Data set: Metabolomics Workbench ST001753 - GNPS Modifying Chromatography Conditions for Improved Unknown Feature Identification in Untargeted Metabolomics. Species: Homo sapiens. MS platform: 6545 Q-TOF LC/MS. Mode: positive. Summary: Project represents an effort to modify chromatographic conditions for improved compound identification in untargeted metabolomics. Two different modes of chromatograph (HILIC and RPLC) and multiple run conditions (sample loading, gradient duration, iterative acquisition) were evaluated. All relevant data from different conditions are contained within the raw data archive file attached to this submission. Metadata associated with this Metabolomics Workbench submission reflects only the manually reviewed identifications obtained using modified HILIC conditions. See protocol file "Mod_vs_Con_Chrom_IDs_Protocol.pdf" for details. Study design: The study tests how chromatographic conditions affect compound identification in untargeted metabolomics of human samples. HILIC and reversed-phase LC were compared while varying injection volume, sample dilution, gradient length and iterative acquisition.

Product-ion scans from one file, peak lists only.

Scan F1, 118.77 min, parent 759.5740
<mass_to_charge>64.978 97.076 98.095 104.103 184.072 185.075 281.047 282.280 295.100 355.059 503.116 504.412 606.563 623.030 759.567</mass_to_charge>
<I>8 4 6 7 100 10 6 6 7 5 4 5 4 8 83</I>

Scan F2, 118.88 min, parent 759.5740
<mass_to_charge>71.073 125.000 184.072 185.074 285.242 343.067 503.106 696.213 709.562 759.570</mass_to_charge>
<I>6 6 100 29 4 7 4 8 5 77</I>

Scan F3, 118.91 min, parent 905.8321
<mass_to_charge>90.089 100.113 101.116 102.124 103.077 109.098 123.115 361.823 521.461 547.568 550.485 576.503 577.516 578.514 603.530 604.538 605.555 606.475 606.553 607.557 607.613 622.489 623.491 633.830 837.678 856.740 873.657 905.842</mass_to_charge>
<I>7 31 38 12 8 10 10 5 17 8 7 11 8 18 37 72 24 7 100 36 6 11 6 12 6 5 6 25</I>

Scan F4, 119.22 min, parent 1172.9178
<mass_to_charge>79.055 570.391 571.380 603.534 604.540 604.601 604.721 605.540 744.549 745.556 764.838 825.693 923.764 1035.773 1104.680 1124.918 1138.726 1167.377 1172.910</mass_to_charge>
<I>5 7 10 63 17 4 4 5 87 12 4 5 5 4 4 5 17 3 100</I>

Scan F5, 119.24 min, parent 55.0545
<mass_to_charge>50.017</mass_to_charge>
<I>100</I>

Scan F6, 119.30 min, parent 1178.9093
<mass_to_charge>83.085 90.977 95.084 203.177 359.254 361.283 362.277 374.870 376.216 390.278 392.293 482.257 502.357 570.391 609.534 750.541 751.543 914.573 1111.137 1128.884 1178.903</mass_to_charge>
<I>5 5 3 7 6 5 5 7 6 5 10 6 4 7 12 93 8 5 6 4 100</I>

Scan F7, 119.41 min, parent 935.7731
<mass_to_charge>132.051 132.086 151.110 311.252 333.235 359.243 367.260 402.172 521.456 524.493 601.510 639.528 660.786 663.788 789.957 830.709 871.755 875.701 876.556 917.856 918.714 918.846 919.668 919.734 929.905 933.751 935.765</mass_to_charge>
<I>9 1 4 4 2 4 4 5 2 1 6 4 2 5 1 1 2 2 3 2 1 3 3 2 1 3 100</I>

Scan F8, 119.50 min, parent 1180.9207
<mass_to_charge>216.923 359.264 377.892 389.292 390.279 474.291 504.341 528.297 570.373 571.392 572.371 611.541 612.519 750.541 751.547 752.558 753.170 753.548 754.540 754.578 755.572 808.573 815.761 909.406 998.775 1035.932 1134.859 1180.922</mass_to_charge>
<I>5 4 7 5 4 6 6 6 4 12 6 43 10 6 28 96 6 10 3 3 4 4 5 6 6 5 4 100</I>

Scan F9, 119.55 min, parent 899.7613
<mass_to_charge>46.066 47.072</mass_to_charge>
<I>100 6</I>

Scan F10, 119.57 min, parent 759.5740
<mass_to_charge>100.115 184.072 185.074 394.012 420.872 759.568</mass_to_charge>
<I>8 93 18 8 3 100</I>

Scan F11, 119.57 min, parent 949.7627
<mass_to_charge>46.066 74.098 90.973 878.682</mass_to_charge>
<I>100 6 3 3</I>

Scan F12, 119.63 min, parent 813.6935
<mass_to_charge>71.086 124.999 135.002 184.073 206.016 522.823 530.345 585.480 609.807 631.789 672.560 672.613 678.103 729.094 797.071 808.554 813.693</mass_to_charge>
<I>3 3 3 39 2 3 2 4 2 2 8 1 2 4 5 2 100</I>

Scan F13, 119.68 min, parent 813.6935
<mass_to_charge>43.054 184.049 184.072 185.075 370.289 404.909 430.904 468.722 509.451 535.473 559.901 566.063 610.098 628.526 629.534 664.735 813.692</mass_to_charge>
<I>7 3 44 2 3 3 1 2 3 3 2 2 2 2 3 3 100</I>

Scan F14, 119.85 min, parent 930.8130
<mass_to_charge>90.092 113.095 127.071 131.084 233.185 243.206 261.219 263.273 287.240 311.223 352.153 521.297 526.463 599.501 600.500 601.515 602.522 603.524 604.531 617.508 625.515 688.422 823.518 863.708 872.627 881.756 882.751 930.819</mass_to_charge>
<I>21 9 7 9 10 17 47 6 7 10 12 7 7 100 11 21 6 24 7 8 8 7 11 16 7 77 42 10</I>

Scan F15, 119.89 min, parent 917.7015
<mass_to_charge>75.098 114.065 227.955 262.948 285.923 437.181 455.309 463.194 475.034 479.410 603.529 605.523 606.543 613.622 619.914 644.538 765.768 766.521 781.547 854.788 855.833 880.731 901.724 917.699</mass_to_charge>
<I>2 6 3 1 1 4 1 2 5 3 6 1 2 2 1 2 2 2 1 1 1 1 2 100</I>

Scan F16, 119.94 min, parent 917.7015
<mass_to_charge>90.978 114.066 226.951 233.230 262.243 409.385 598.497 603.524 604.545 605.522 616.594 635.617 638.566 653.635 703.117 713.418 765.544 781.435 781.536 849.697 854.843 855.079 899.873 917.698</mass_to_charge>
<I>2 4 1 1 1 1 2 1 1 1 1 3 1 1 1 1 1 1 1 1 1 1 1 100</I>

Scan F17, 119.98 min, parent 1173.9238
<mass_to_charge>97.102 142.026 165.090 265.254 447.295 453.338 570.390 571.395 572.515 603.529 604.533 605.527 606.547 744.556 745.171 745.557 746.365 746.548 746.963 747.886 823.795 901.931 902.683 902.726 970.651 1173.918</mass_to_charge>
<I>2 4 7 2 3 2 10 3 3 30 49 8 3 26 4 58 2 7 2 2 3 2 2 2 2 100</I>

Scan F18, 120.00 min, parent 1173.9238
<mass_to_charge>81.069 165.091 226.951 570.394 571.328 571.387 603.536 604.536 605.860 744.495 744.552 745.555 746.064 746.563 758.585 901.711 1173.920</mass_to_charge>
<I>3 2 2 3 3 8 20 26 2 2 29 49 2 3 2 4 100</I>

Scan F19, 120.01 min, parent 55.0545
<mass_to_charge>53.940 54.938 54.945 54.968 55.056</mass_to_charge>
<I>49 100 55 4 39</I>

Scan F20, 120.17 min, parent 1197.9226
<mass_to_charge>142.026 407.155 428.350 570.385 571.390 627.529 628.532 754.951 768.549 769.556 770.082 770.562 780.513 985.446 1055.123 1197.921</mass_to_charge>
<I>5 7 4 10 6 15 29 4 39 82 3 6 4 3 4 100</I>

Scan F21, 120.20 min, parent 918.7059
<mass_to_charge>57.070 75.102 169.101 187.112 319.217 400.283 510.118 551.491 601.517 606.558 617.503 623.484 674.541 782.563 825.444 850.553 851.535 851.711 918.702</mass_to_charge>
<I>1 1 2 2 1 1 2 2 2 1 1 1 1 1 2 1 1 2 100</I>

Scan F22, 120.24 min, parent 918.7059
<mass_to_charge>46.064 81.068 261.214 270.982 357.138 362.931 509.203 577.529 602.514 618.515 645.528 646.773 662.421 784.617 804.546 850.651 851.703 870.550 873.676 873.832 882.756 900.807 900.863 901.777 903.743 918.700</mass_to_charge>
<I>1 1 2 1 1 1 1 2 1 1 1 1 1 1 1 1 1 1 1 1 1 1 1 1 1 100</I>

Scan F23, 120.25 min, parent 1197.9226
<mass_to_charge>142.024 330.269 361.269 396.313 571.372 571.407 572.991 627.530 628.538 703.108 768.551 769.553 770.526 770.565 771.306 925.702 970.695 1129.368 1151.503 1161.459 1197.917</mass_to_charge>
<I>5 3 2 3 6 3 5 31 15 2 35 63 3 4 2 10 3 6 3 6 100</I>

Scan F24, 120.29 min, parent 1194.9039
<mass_to_charge>73.062 93.067 156.040 164.008 314.130 568.375 611.531 625.515 627.525 766.534 767.394 767.531 768.348 902.715 908.669 922.740 933.429 1058.694 1127.664 1142.765 1194.902</mass_to_charge>
<I>7 4 3 19 4 3 4 18 7 69 2 10 3 3 9 3 9 2 4 3 100</I>

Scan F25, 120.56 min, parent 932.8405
<mass_to_charge>46.064 130.154 262.221 283.196 292.963 340.286 456.314 456.997 531.431 549.473 562.480 581.514 586.590 592.802 599.486 603.543 619.508 673.511 696.494 698.727 765.010 780.545 796.765 859.661 864.717 865.756 883.766 932.844</mass_to_charge>
<I>5 1 6 2 3 5 3 4 1 1 2 1 2 1 5 2 1 1 1 1 2 1 2 3 5 5 14 100</I>

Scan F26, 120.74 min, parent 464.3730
<mass_to_charge>46.065 64.978 71.082 100.111 119.084 257.923 263.151 309.827 327.176 355.792 367.801 372.790 387.697 399.859 413.831</mass_to_charge>
<I>100 5 7 6 6 10 6 7 8 7 13 14 7 9 4</I>

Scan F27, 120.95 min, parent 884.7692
<mass_to_charge>90.976 125.090 158.959 264.258 304.123 337.140 364.929 398.887 493.375 536.715 537.480 569.451 569.842 573.483 576.503 579.536 587.281 587.499 610.490 632.647 681.739 742.852 771.659 816.595 828.214 835.347 851.097 884.759</mass_to_charge>
<I>29 7 14 10 34 25 18 14 20 24 21 13 12 7 45 11 14 37 43 14 9 32 16 8 6 40 17 100</I>

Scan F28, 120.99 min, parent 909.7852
<mass_to_charge>131.085 203.177 234.189 263.238 283.016 287.229 337.266 373.333 382.262 478.313 534.864 587.504 588.492 590.489 603.524 604.594 605.600 605.814 612.605 628.534 636.512 649.518 668.516 728.802 874.709 892.751 892.832 909.786</mass_to_charge>
<I>10 5 12 8 23 8 4 4 6 5 5 11 4 4 5 6 5 4 7 6 8 10 7 9 6 12 5 100</I>

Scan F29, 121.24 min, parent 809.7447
<mass_to_charge>56.057 71.084 184.074 337.265 493.848 509.453 510.458 523.472 524.477 528.340 535.405 535.469 536.477 537.497 538.492 549.481 550.490 563.504 564.503 564.576 565.501 578.520 578.541 587.392 751.499 751.523 784.930 809.740</mass_to_charge>
<I>14 11 100 11 11 45 73 35 40 11 14 54 86 12 12 45 81 50 96 26 14 19 16 12 14 11 16 30</I>

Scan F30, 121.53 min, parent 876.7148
<mass_to_charge>46.066 47.069 74.098 876.713</mass_to_charge>
<I>100 8 4 61</I>

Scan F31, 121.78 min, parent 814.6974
<mass_to_charge>81.069 184.072 184.111 185.072 339.287 385.805 418.073 485.811 534.546 572.476 573.467 610.814 612.975 624.486 629.549 633.950 645.289 652.649 814.695</mass_to_charge>
<I>3 21 1 13 1 1 1 6 4 2 4 2 6 1 3 4 1 2 100</I>

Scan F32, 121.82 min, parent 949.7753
<mass_to_charge>46.066 67.029 121.051 122.102 401.252</mass_to_charge>
<I>18 6 100 4 6</I>

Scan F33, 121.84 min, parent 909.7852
<mass_to_charge>67.056 80.050 80.947 81.057 95.081 134.103 171.104 173.129 201.154 269.219 283.016 314.276 324.921 561.484 576.512 578.516 587.507 588.504 613.510 621.487 636.508 639.578 649.510 851.704 892.697 892.736 893.761 909.783</mass_to_charge>
<I>5 5 12 12 11 6 9 8 7 9 16 19 6 7 11 9 18 10 7 8 14 11 7 25 11 11 11 100</I>

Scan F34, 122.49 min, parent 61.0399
<mass_to_charge>43.030 44.013 44.268 45.053 56.966</mass_to_charge>
<I>8 100 5 68 4</I>

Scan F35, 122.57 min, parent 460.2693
<mass_to_charge>46.066 119.084 135.079 162.101 200.945 212.964 212.998 255.944 266.917 274.828 323.837 354.823 367.799 383.163 392.744 407.217 427.812 428.358</mass_to_charge>
<I>100 44 15 8 7 7 4 12 8 5 4 8 9 7 5 5 9 5</I>

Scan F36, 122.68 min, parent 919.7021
<mass_to_charge>46.065 90.089 145.099 189.125 201.161 215.140 215.176 239.231 263.235 293.226 311.234 313.270 337.276 575.501 599.497 623.501 647.503 851.707 852.713 903.745 919.708</mass_to_charge>
<I>4 3 4 3 4 3 6 3 4 9 10 11 4 100 3 21 29 56 11 16 12</I>

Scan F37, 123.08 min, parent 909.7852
<mass_to_charge>46.064 69.069 81.072 153.074 245.218 262.244 263.225 265.249 270.222 283.011 297.890 331.258 340.291 362.920 566.186 588.495 589.510 590.509 622.473 628.717 629.540 649.513 650.510 653.591 706.096 851.695 892.734 909.787</mass_to_charge>
<I>2 2 4 2 3 1 2 2 1 3 3 3 2 5 2 5 2 3 3 2 1 1 3 1 2 1 3 100</I>

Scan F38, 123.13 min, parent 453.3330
<mass_to_charge>90.979 147.116 172.860 185.137 187.035 188.036 189.035 201.811 210.106 216.903 262.856 274.798 289.785 290.920 310.829 318.791 318.859 319.799 352.842 361.794 363.788 370.797 376.874 379.788 385.180 393.862 408.786 453.331</mass_to_charge>
<I>11 4 4 6 100 6 11 6 9 5 10 15 22 4 5 54 3 12 8 6 21 9 4 5 10 5 30 72</I>

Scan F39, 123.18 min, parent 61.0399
<mass_to_charge>44.013 44.050 44.183 46.063</mass_to_charge>
<I>100 26 4 50</I>

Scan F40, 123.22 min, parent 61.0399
<mass_to_charge>44.013 44.021 44.050 45.049 45.085</mass_to_charge>
<I>77 60 64 100 4</I>

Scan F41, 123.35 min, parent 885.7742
<mass_to_charge>81.068 83.085 191.140 272.889 283.013 318.246 335.260 389.903 544.482 585.478 586.484 587.502 588.506 589.518 590.527 598.485 599.494 600.508 614.904 825.416 839.709 850.727 867.707 868.522 868.739 868.842 869.746 885.771</mass_to_charge>
<I>10 31 15 10 11 13 17 36 16 41 46 46 64 23 60 11 36 79 14 13 11 11 9 10 54 22 13 100</I>

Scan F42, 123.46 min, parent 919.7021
<mass_to_charge>46.065 57.068 79.053 90.090 95.085 102.090 133.102 226.949 233.227 255.246 269.221 313.270 333.233 362.918 573.474 575.501 577.476 599.504 620.566 623.494 627.543 647.494 668.516 851.503 851.707 852.714 903.747 919.706</mass_to_charge>
<I>5 6 4 11 4 12 4 10 3 11 12 8 6 4 6 23 4 23 6 8 3 13 6 3 100 13 10 77</I>

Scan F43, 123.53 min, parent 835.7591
<mass_to_charge>71.086 79.053 121.100 155.140 170.859 207.211 239.233 263.231 278.191 300.264 536.474 537.483 538.489 548.475 549.490 550.485 561.484 562.491 563.812 564.504 575.500 576.505 577.499 589.518 590.515 632.793 652.607 835.753</mass_to_charge>
<I>12 9 7 16 6 8 9 11 7 5 6 52 100 17 7 9 31 70 5 26 26 48 5 14 13 5 8 48</I>

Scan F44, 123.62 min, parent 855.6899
<mass_to_charge>90.976 226.942 298.339 353.246 429.000 519.411 651.859 719.935 727.789 746.488 797.505 846.532</mass_to_charge>
<I>16 66 34 97 43 28 85 100 81 85 50 30</I>

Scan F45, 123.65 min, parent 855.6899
<mass_to_charge>57.071 81.069 81.087 153.091 288.922 288.960 379.915 496.937 534.752 553.506 582.873 667.479 759.694 787.076 789.281 795.633 797.429 809.595 850.389 855.699</mass_to_charge>
<I>1 6 1 2 6 1 7 5 3 4 2 4 3 5 2 3 1 1 3 100</I>

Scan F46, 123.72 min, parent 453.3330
<mass_to_charge>86.105 143.081 172.861 187.035 188.039 273.792 316.955 318.791 362.800 363.789 385.166 402.849 403.181 408.783 453.331</mass_to_charge>
<I>4 4 5 100 4 7 4 36 6 13 3 3 4 18 24</I>

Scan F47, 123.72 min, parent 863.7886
<mass_to_charge>46.066 47.062 100.113 197.073 205.189 327.224 336.920 712.557 737.517</mass_to_charge>
<I>100 4 4 4 5 3 3 4 4</I>

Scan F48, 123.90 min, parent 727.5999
<mass_to_charge>120.963 123.115 200.947 276.159 327.228 359.253 414.042 455.883 540.898 592.484 647.484 696.074 727.600</mass_to_charge>
<I>2 4 2 7 7 11 5 4 2 1 1 4 100</I>

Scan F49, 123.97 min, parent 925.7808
<mass_to_charge>46.066 47.069</mass_to_charge>
<I>100 5</I>

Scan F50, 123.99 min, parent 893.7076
<mass_to_charge>189.161 237.110 395.280 430.919 577.832 579.527 585.471 591.383 592.966 595.485 606.543 611.465 619.531 621.505 622.844 637.474 660.285 757.820 825.078 826.772 847.914 851.504 870.984 893.703</mass_to_charge>
<I>3 3 2 1 4 2 3 1 1 4 1 1 1 1 1 2 2 1 5 2 1 2 1 100</I>

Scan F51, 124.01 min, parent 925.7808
<mass_to_charge>46.066 47.068 60.080</mass_to_charge>
<I>100 10 5</I>
